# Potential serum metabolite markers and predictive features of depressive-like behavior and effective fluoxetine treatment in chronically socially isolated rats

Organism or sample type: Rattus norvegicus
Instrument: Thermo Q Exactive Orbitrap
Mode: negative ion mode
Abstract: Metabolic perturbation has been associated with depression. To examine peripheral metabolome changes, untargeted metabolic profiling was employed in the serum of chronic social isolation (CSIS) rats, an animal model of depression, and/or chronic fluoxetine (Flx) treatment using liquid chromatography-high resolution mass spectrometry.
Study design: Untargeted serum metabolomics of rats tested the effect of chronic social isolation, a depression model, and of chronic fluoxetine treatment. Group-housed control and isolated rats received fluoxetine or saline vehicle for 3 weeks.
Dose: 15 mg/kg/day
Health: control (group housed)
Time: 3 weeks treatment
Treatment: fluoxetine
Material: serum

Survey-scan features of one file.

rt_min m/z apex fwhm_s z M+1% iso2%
9.51 537.0457 2.1e5 23 - - -
9.51 535.0486 2.0e5 13 - - -
9.51 343.8915 1.7e5 20 - - -
9.51 700.1706 6.7e4 23 - - -
9.56 341.8943 4.6e5 20 - - -
9.56 165.0412 4.4e5 16 - - -
9.56 303.9206 4.3e5 20 - - -
9.56 305.9179 3.3e5 20 - - -
9.56 85.0299 2.9e5 16 - - -
9.56 207.8377 2.8e5 26 - - -
9.56 325.0330 1.7e5 13 - - -
9.56 216.9450 1.6e5 16 - - -
9.56 91.9741 1.1e5 39 - - -
9.56 588.0523 8.8e4 23 - - -
9.56 89.0154 7.2e4 55 - - -
9.61 214.9464 2.4e5 19 - - -
9.61 203.7996 1.7e5 29 - - -
9.61 291.0664 1.5e5 16 - - -
9.61 96.9230 1.3e5 26 - - -
9.61 217.1164 1.2e5 19 - - -
9.67 61.9882 3.5e5 36 - - -
9.67 130.0885 3.2e5 36 - - -
9.67 188.0259 3.1e5 10 - - -
9.67 292.1402 3.0e5 26 - - -
9.67 209.0676 2.7e5 19 - - -
9.67 328.1169 1.6e5 16 - - -
9.67 160.8499 1.5e5 23 - - -
9.67 221.9028 1.2e5 39 - - -
9.67 170.8342 9.5e4 19 - - -
9.72 313.0973 4.7e5 10 - - -
9.72 82.9545 2.9e5 23 - - -
9.72 136.8928 1.9e5 29 - - -
9.72 192.0520 1.3e5 16 - - -
9.72 84.9517 1.1e5 26 - - -
9.72 158.0832 1.0e5 19 - - -
9.72 144.0313 1.0e5 45 - - -
9.72 311.0438 9.8e4 16 - - -
9.72 108.9032 7.8e4 16 - - -
9.77 250.9764 4.7e5 13 - - -
9.77 460.9920 3.8e5 13 - - -
9.77 82.9723 3.7e5 19 - - -
9.77 464.9858 3.7e5 16 - - -
9.77 74.9404 3.7e5 13 - - -
9.77 515.9927 2.9e5 10 - - -
9.77 299.9854 2.9e5 16 - - -
9.77 197.0227 2.6e5 19 - - -
9.77 230.9975 2.2e5 39 - - -
9.77 153.8696 2.1e5 19 - - -
9.77 407.9890 1.7e5 10 - - -
9.77 160.8513 1.6e5 13 - - -
9.77 160.8360 1.5e5 19 - - -
9.77 513.9944 1.5e5 10 - - -
9.77 466.9828 1.4e5 13 - - -
9.77 519.9860 1.2e5 13 - - -
9.77 155.8668 1.2e5 16 - - -
9.77 199.0203 1.1e5 13 - - -
9.77 392.0143 1.0e5 13 - - -
9.77 178.0518 8.2e4 42 - - -
9.77 168.8330 6.6e4 13 - - -
9.77 144.0465 5.5e4 107 - - -
9.83 159.8462 8.3e4 32 - - -
9.83 272.0544 7.8e4 13 - - -
9.83 277.0510 5.8e4 16 - - -
9.83 217.1195 3.8e4 13 - - -
9.88 245.1141 4.5e5 16 - - -
9.88 205.8403 3.5e5 39 - - -
9.88 411.1230 2.7e5 13 - - -
9.88 202.1090 1.7e5 19 - - -
9.88 168.8371 5.8e4 16 - - -
9.94 134.8662 3.6e5 29 - - -
9.94 102.9579 2.0e5 10 - - -
9.94 136.8642 1.6e5 49 - - -
9.99 175.0256 4.0e5 23 - - -
9.99 86.0001 2.5e5 16 - - -
9.99 131.0725 1.9e5 199 - - -
9.99 540.3303 1.3e5 32 - - -
9.99 66.0097 9.4e4 91 - - -
9.99 568.3617 6.2e4 29 - - -
10.04 248.0540 3.8e5 16 - - -
10.04 293.1142 3.4e5 13 - - -
10.04 154.0466 2.3e5 16 - - -
10.04 117.0571 1.7e5 452 - - -
10.04 129.0682 1.5e5 16 - - -
10.04 115.0050 8.5e4 39 - - -
10.04 89.0340 7.1e4 29 - - -
10.04 198.0236 6.2e4 32 - - -
10.04 120.9025 5.4e4 32 - - -
10.04 93.0099 4.4e4 22 - - -
10.10 522.2033 4.5e5 13 - - -
10.10 73.0296 4.0e5 16 - - -
10.10 83.0143 3.7e5 16 - - -
10.10 267.0717 2.8e5 13 - - -
10.10 128.9343 2.7e5 78 - - -
10.10 122.0260 2.3e5 13 - - -
10.10 107.0361 2.2e5 13 - - -
10.10 138.0573 2.1e5 9 - - -
10.10 99.0461 1.7e5 13 - - -
10.10 211.0828 1.5e5 9 - - -
10.10 86.0334 1.3e5 13 - - -
10.10 309.1304 1.0e5 13 - - -
